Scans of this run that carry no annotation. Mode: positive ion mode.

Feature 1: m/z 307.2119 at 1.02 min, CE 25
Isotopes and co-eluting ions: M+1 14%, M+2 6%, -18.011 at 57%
Mass,I
153.0034,3
155.0191,18
171.0139,100
172.0136,8
202.0777,3
223.1180,9
239.1129,49
240.1139,7
307.2117,49

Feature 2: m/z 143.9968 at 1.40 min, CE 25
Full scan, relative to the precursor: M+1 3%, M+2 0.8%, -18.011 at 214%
Mass,I
56.9648,7
70.0652,3
84.9597,100
98.0600,8
100.0757,3
102.0219,10
102.9702,29
120.9807,6
125.9862,3
143.9965,2

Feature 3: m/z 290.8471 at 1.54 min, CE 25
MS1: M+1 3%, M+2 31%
Mass,I
99.9292,4
122.9244,100
144.1761,4
180.0901,4
202.0777,15
202.0937,4
203.2257,4
206.8859,9

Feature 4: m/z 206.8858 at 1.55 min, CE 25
Mass,I
56.0659,26
116.0528,36
122.9241,82
150.9306,40
150.9372,52
202.0777,100

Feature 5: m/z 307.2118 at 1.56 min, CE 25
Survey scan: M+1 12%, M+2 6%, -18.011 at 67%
Mass,I
137.0086,4
153.0034,28
154.0034,3
155.0191,21
171.0140,100
172.0135,8
202.0777,4
221.1024,24
222.1031,2
223.1178,10
239.1129,45
240.1135,5
289.2013,25
290.2032,5
307.2118,54

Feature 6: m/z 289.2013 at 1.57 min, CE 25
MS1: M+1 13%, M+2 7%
Mass,I
62.6008,18
68.3108,20
69.2527,22
77.6720,21
118.1364,24
125.5186,19
171.0139,100
173.5464,69
181.2953,21
202.0777,67

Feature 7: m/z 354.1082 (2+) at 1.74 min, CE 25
Mass,I
85.0285,21
91.0390,19
97.0285,11
127.0385,8
145.0490,6
173.5390,6
173.5471,12
174.0449,7
183.0500,33
183.5511,7
192.0548,5
202.0777,12
245.0496,8
255.0712,19
255.5708,4
263.0610,24
264.0608,6
264.0766,28
264.5776,8
265.0756,6
273.0822,22
273.5823,5
285.0093,7
305.0717,35
306.0729,5
331.3017,4
336.0985,6
342.2573,4
345.1032,50
345.6039,14
346.1013,8
347.0821,10
354.1086,100
365.0931,20
383.1045,6
425.1137,8

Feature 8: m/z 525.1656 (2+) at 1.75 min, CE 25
Mass,I
173.5474,2
184.0733,76
202.0777,6
255.0715,2
264.0763,10
264.5789,2
273.0817,7
305.0717,5
336.0978,4
345.1032,17
345.6052,6
354.1085,100
354.6096,45
355.1091,25
365.0938,5
525.1678,4
534.7064,2
602.3734,2
801.3420,2
933.8840,2

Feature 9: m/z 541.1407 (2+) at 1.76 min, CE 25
Mass,I
127.0390,10
145.0495,17
163.0601,16
173.5440,5
173.5514,2
202.0777,7
217.2688,2
271.0461,9
271.5477,2
277.0006,21
280.0520,10
281.0527,3
290.0567,3
319.0115,2
325.1125,5
331.0115,2
337.0218,11
352.0733,8
352.5741,3
360.5813,4
361.0785,19
361.5799,6
362.0764,4
369.0847,5
369.5857,10
370.0834,100
370.5851,31
371.0840,53
379.0321,16
380.0362,3
381.0342,3
397.0429,34
398.0453,7
399.0433,8
886.4019,2
899.8995,3

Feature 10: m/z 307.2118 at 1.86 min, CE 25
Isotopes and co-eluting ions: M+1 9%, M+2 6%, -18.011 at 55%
Mass,I
85.0285,3
97.0286,4
127.0392,4
137.0085,5
145.0494,4
153.0034,35
154.0027,2
155.0191,19
171.0140,100
172.0136,7
202.0777,4
221.1024,22
222.1038,3
223.1181,13
239.1128,35
240.1138,5
289.2015,16
290.2029,3
307.2118,37

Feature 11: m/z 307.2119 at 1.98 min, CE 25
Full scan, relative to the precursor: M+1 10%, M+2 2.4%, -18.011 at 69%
Mass,I
97.0285,2
127.0391,2
137.0084,4
145.0494,2
153.0034,23
154.0028,2
155.0191,19
171.0140,100
172.0135,9
202.0777,3
221.1024,17
222.1044,2
223.1180,10
239.1128,38
240.1147,5
289.2013,16
290.2024,3
307.2116,43

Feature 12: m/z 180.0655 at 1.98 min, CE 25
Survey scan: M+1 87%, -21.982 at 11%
Mass,I
59.9159,2
69.0334,2
79.0544,4
80.0495,9
85.0284,5
91.1274,3
94.0653,6
95.0604,7
96.0809,3
106.0651,22
108.0443,100
111.9687,2
112.0755,3
117.9798,3
124.0391,3
126.9686,3
134.0600,40
137.0821,26
152.0705,66
153.0738,3
159.1292,3
162.0916,6
180.0655,32

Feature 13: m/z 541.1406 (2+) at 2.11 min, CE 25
Mass,I
127.0391,10
145.0495,13
150.9335,3
163.0601,15
202.0777,7
271.0465,8
272.0472,3
277.0006,16
278.0042,3
279.0006,4
280.0516,6
290.0585,3
325.1131,10
337.0213,9
339.0217,4
352.0722,6
352.5750,5
360.5796,3
361.0782,20
361.5787,5
362.0786,4
369.0862,3
369.5852,13
370.0833,100
370.5849,32
371.0839,64
379.0322,15
397.0427,30
398.0472,5
399.0435,10
456.0569,4
619.1144,8
620.1210,5
627.4738,2
739.1568,5
908.0316,3

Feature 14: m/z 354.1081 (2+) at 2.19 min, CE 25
Mass,I
85.0283,16
91.0390,19
97.0285,19
115.0387,8
143.5609,7
145.0492,9
173.5416,14
173.5492,9
174.0446,18
183.0500,21
192.0549,15
202.0777,22
203.7790,7
205.2409,7
208.1514,6
245.0499,15
255.0714,32
255.5716,9
263.0617,20
264.0766,37
264.5779,10
266.3434,7
267.1478,7
273.0816,8
305.0717,28
306.0735,8
336.0957,9
336.5978,9
345.1039,48
345.6031,17
346.1019,15
347.0811,7
354.1086,100
365.0928,12
383.1053,8
530.9553,7

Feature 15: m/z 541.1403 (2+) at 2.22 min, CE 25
Mass,I
127.0389,10
145.0495,18
163.0601,14
202.0777,6
271.0467,7
271.5486,3
277.0006,17
279.0011,3
280.0520,10
281.0521,6
289.0567,4
290.0579,5
325.1128,10
337.0217,14
339.0219,4
352.0729,10
360.5806,3
361.0782,21
361.5803,7
362.0789,11
369.0857,6
369.5854,17
370.0834,100
370.5851,38
371.0840,87
379.0325,18
380.0371,3
381.0326,5
397.0430,36
398.0461,5
399.0439,12
456.0578,5
619.1155,10
621.1180,3
739.1594,5
740.1624,3

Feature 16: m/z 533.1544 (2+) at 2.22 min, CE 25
Mass,I
150.9339,3
173.5438,3
202.0777,6
236.4177,2
263.0609,2
272.0653,5
281.0718,3
353.0920,13
353.5934,3
358.8352,2
362.0972,100
362.5990,31
363.0992,7
533.1561,4

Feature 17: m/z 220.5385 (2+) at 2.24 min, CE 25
Mass,I
66.1702,9
67.8577,10
70.4919,10
70.5994,10
73.0931,9
73.1087,11
78.8939,10
80.5962,11
85.0284,13
85.2337,10
97.0283,100
99.7752,13
102.4351,11
127.0389,14
133.4152,10
140.0045,11
146.1345,13
149.4185,10
152.0709,11
153.5449,11
161.0959,49
162.9100,13
173.5465,45
176.9692,21
180.0659,12
191.0202,22
192.2861,10
193.1588,17
200.9686,16
202.0777,38
218.9796,28
236.9906,38
238.9854,13
255.0017,11
377.1129,11
403.8011,9

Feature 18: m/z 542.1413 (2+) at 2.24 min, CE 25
Mass,I
127.0390,5
145.0495,6
163.0601,7
202.0777,4
272.0463,4
277.0008,4
279.0012,4
281.0515,6
282.0488,2
290.0571,5
325.1125,3
337.0217,2
339.0221,4
341.0186,2
361.0775,2
361.5799,4
362.0787,14
362.5807,3
363.0774,4
370.0833,9
370.5853,17
371.0837,100
371.5853,15
372.0822,26
372.5826,9
379.0325,3
381.0327,5
397.0427,7
398.0461,3
399.0432,15
401.0381,4
542.1392,4
621.1165,3

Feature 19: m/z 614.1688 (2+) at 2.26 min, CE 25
Mass,I
113.0044,7
120.0254,7
127.0385,10
133.4375,8
138.3197,8
143.2236,9
145.0494,27
151.1177,8
163.0602,22
173.5434,29
173.5512,18
178.9794,9
202.0777,38
218.0443,13
226.3309,11
263.0495,11
277.0003,24
325.1142,15
337.0221,17
361.0781,20
361.5797,15
370.0843,38
370.5857,13
379.0335,18
397.0431,57
399.0448,15
442.6130,18
443.1133,100
443.6154,34
444.1140,100
499.4805,12

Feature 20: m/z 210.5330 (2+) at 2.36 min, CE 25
Mass,I
65.3432,12
68.5384,11
74.1568,11
76.8272,12
80.3532,11
85.0283,17
89.3101,12
97.0284,100
99.5754,13
109.1011,17
117.3854,11
123.1173,11
127.1847,11
132.9579,25
158.8333,12
158.9731,12
165.0909,13
165.3987,11
169.4594,12
173.5490,37
174.9685,16
179.0926,18
186.9688,14
191.0392,17
193.1073,16
198.9687,40
199.0257,16
202.0777,41
216.9797,14
234.9901,61
300.0589,11
320.1493,11
353.8506,13
389.1519,12

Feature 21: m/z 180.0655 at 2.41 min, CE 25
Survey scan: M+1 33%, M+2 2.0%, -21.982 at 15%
Mass,I
59.9869,3
79.0544,5
80.0495,9
91.9288,3
94.0652,6
106.0651,20
108.0444,100
111.9680,5
112.0756,3
116.9718,4
117.9796,8
122.0601,6
124.0390,4
134.0600,33
137.0821,14
152.0705,75
162.0912,6
167.0556,5
173.0144,3
180.0654,37

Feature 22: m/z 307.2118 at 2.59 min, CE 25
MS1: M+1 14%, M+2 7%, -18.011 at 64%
Mass,I
153.0032,3
155.0191,15
171.0140,100
172.0136,8
202.0777,3
223.1179,8
239.1129,45
240.1140,6
307.2117,47

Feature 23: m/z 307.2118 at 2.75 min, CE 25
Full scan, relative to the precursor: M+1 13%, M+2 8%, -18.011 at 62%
Mass,I
153.0035,3
155.0191,15
171.0139,100
172.0137,8
202.0777,2
223.1180,9
239.1129,42
240.1146,5
307.2118,45

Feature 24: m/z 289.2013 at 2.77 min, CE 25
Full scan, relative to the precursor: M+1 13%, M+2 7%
Mass,I
122.0713,28
135.0575,25
141.0025,26
150.9261,22
153.0038,38
171.0139,100
176.9588,32
202.0777,92
227.2000,39
286.2900,25

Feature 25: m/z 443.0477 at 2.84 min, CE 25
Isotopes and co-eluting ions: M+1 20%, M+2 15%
Mass,I
73.9443,3
95.9485,3
126.0379,3
152.0619,3
169.1651,3
174.9689,8
186.9687,4
198.9689,9
202.0777,11
210.9684,4
215.9723,4
228.9785,4
233.9823,13
234.9899,7
240.9791,3
258.9899,4
275.9923,6
277.0005,100
278.0032,12
289.0010,9
295.0110,6
337.0007,4
337.0219,22
379.0342,5
396.0364,6
397.0428,73
398.0445,7
443.0484,7

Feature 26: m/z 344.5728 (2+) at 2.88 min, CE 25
Mass,I
85.0284,18
89.2496,9
97.0285,10
121.0284,8
126.0548,15
127.0388,10
131.9701,8
145.0493,14
150.9180,9
150.9346,11
151.0388,12
163.0599,9
167.0336,16
186.0760,8
197.0448,10
198.9691,15
202.0777,30
210.9684,10
214.0707,17
228.7498,8
232.0820,14
234.9903,14
259.0927,9
274.0923,73
275.0975,9
277.0008,85
279.0011,23
288.9994,8
292.1029,100
293.1062,7
301.0009,12
332.0679,8
379.0327,40
380.0358,9
381.0329,8
583.6371,8

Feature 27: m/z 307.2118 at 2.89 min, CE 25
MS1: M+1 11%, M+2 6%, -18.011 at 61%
Mass,I
137.0087,4
153.0035,28
154.0031,2
155.0191,19
171.0140,100
172.0138,8
202.0777,3
221.1024,21
222.1031,2
223.1179,10
239.1129,38
240.1140,5
289.2012,18
290.2032,3
307.2117,39

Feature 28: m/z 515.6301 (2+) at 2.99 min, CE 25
Mass,I
105.4304,12
106.1968,12
127.0391,36
127.4297,14
131.5682,14
134.4542,15
138.5720,14
142.8935,14
145.0494,98
148.1202,17
150.9154,16
150.9331,20
163.0600,100
173.5446,22
178.6317,16
188.8095,16
202.0777,70
203.7944,17
237.2994,17
277.0008,82
325.1126,45
343.6493,21
366.1971,20
388.4079,21
396.0358,25
397.0434,43
469.3562,21
495.0782,21
568.0962,67
652.5071,22
688.1410,95
689.1417,35
690.1371,28
777.1721,18
799.5405,18

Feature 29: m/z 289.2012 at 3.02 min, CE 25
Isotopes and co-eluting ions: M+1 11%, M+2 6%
Mass,I
129.0103,23
139.0059,35
150.9054,27
150.9396,26
153.0030,34
171.0139,100
174.9611,37
202.0777,77
227.2005,43
239.1121,31

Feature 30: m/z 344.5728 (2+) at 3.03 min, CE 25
Mass,I
85.0284,14
91.0391,9
97.0283,10
102.1753,9
121.0285,13
126.0546,8
128.2890,8
163.0599,12
167.0336,22
173.5449,16
174.9688,13
179.0334,14
184.9892,9
186.9683,11
197.0444,20
198.9685,17
202.0777,31
216.9789,12
232.0814,14
234.9900,25
256.0814,19
257.8274,8
262.0965,8
274.0924,100
277.0006,96
279.0016,23
289.0002,10
292.1031,91
295.0112,9
301.0002,18
319.0132,10
324.6480,9
379.0329,65
381.0330,21
508.0788,10
544.2503,8

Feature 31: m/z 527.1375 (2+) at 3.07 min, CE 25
Mass,I
106.9019,8
138.0547,32
145.0493,16
150.9342,14
150.9407,9
154.1797,10
160.9010,11
163.0602,14
168.0655,50
173.5423,16
187.2222,13
189.2982,10
202.0777,43
204.0867,63
240.3112,14
245.6864,12
267.4662,11
274.0923,75
275.9929,22
277.0007,32
279.0028,12
292.1031,60
296.3927,12
299.8174,12
356.0826,22
360.1849,13
361.0182,14
366.1401,100
367.1429,17
371.3057,13
379.0320,25
381.5936,14
397.0449,17
420.0591,52
517.6340,14
707.1078,13

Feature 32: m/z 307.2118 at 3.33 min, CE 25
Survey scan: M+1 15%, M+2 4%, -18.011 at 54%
Mass,I
137.0085,5
153.0034,26
155.0190,19
171.0140,100
172.0136,7
202.0777,3
221.1023,22
222.1033,3
223.1180,12
239.1128,39
240.1142,5
289.2012,19
290.2032,4
307.2117,45

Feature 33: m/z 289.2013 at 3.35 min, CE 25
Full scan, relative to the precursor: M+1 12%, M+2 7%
Mass,I
57.0700,29
61.9503,21
64.9539,18
66.0450,20
116.8587,22
150.9342,33
150.9407,22
153.0035,43
171.0139,100
184.8972,23
202.0777,74

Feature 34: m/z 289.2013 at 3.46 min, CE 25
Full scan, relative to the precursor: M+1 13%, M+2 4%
Mass,I
68.0372,18
77.0610,19
83.9387,18
139.0056,26
150.9205,17
150.9331,18
153.0034,21
153.1910,17
171.0139,100
177.1293,16
202.0777,69
215.1130,16
227.2008,26
239.1127,38
246.0351,19

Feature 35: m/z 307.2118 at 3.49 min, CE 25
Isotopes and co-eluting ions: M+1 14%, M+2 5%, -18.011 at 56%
Mass,I
153.0035,3
155.0191,16
171.0139,100
172.0137,7
202.0777,2
223.1180,7
239.1128,45
240.1145,6
307.2117,54

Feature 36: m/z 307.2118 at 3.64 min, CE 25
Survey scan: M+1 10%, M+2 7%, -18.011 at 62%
Mass,I
153.0034,4
155.0190,16
171.0139,100
172.0136,6
202.0777,2
223.1179,8
239.1129,43
240.1142,6
307.2118,47

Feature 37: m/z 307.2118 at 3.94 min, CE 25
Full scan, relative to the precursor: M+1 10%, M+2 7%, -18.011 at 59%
Mass,I
153.0034,3
155.0191,18
171.0140,100
172.0137,7
202.0777,2
223.1179,10
239.1128,51
240.1142,6
307.2117,49

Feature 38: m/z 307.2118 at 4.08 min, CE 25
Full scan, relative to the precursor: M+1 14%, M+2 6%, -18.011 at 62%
Mass,I
137.0085,4
153.0034,30
154.0028,2
155.0190,20
171.0139,100
172.0137,8
202.0777,3
221.1024,23
222.1028,3
223.1181,11
239.1129,41
240.1147,6
289.2013,20
290.2023,4
307.2117,46

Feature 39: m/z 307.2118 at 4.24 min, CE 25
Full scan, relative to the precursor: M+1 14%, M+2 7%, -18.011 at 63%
Mass,I
137.0086,5
153.0034,30
155.0191,22
171.0140,100
172.0138,7
202.0777,3
221.1023,22
222.1025,2
223.1179,11
239.1129,42
240.1138,4
289.2011,20
290.2031,3
307.2117,48

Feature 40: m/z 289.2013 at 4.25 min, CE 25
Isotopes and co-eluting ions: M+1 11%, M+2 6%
Mass,I
58.9582,22
139.0059,26
155.0187,41
168.0188,25
171.0138,90
176.9583,29
202.0777,100
239.1125,33

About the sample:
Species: Homo sapiens
Acquired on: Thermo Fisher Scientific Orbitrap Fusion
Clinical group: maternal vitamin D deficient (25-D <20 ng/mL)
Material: breast milk
Extract: methanol
Run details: chromatography: Reversed phase; Phenomenex Luna C18 (100 mm x 1 mm, 3-micron, 100 angstrom Pore); sample source: Maternal Breast Milk MS Ionization
Dataset: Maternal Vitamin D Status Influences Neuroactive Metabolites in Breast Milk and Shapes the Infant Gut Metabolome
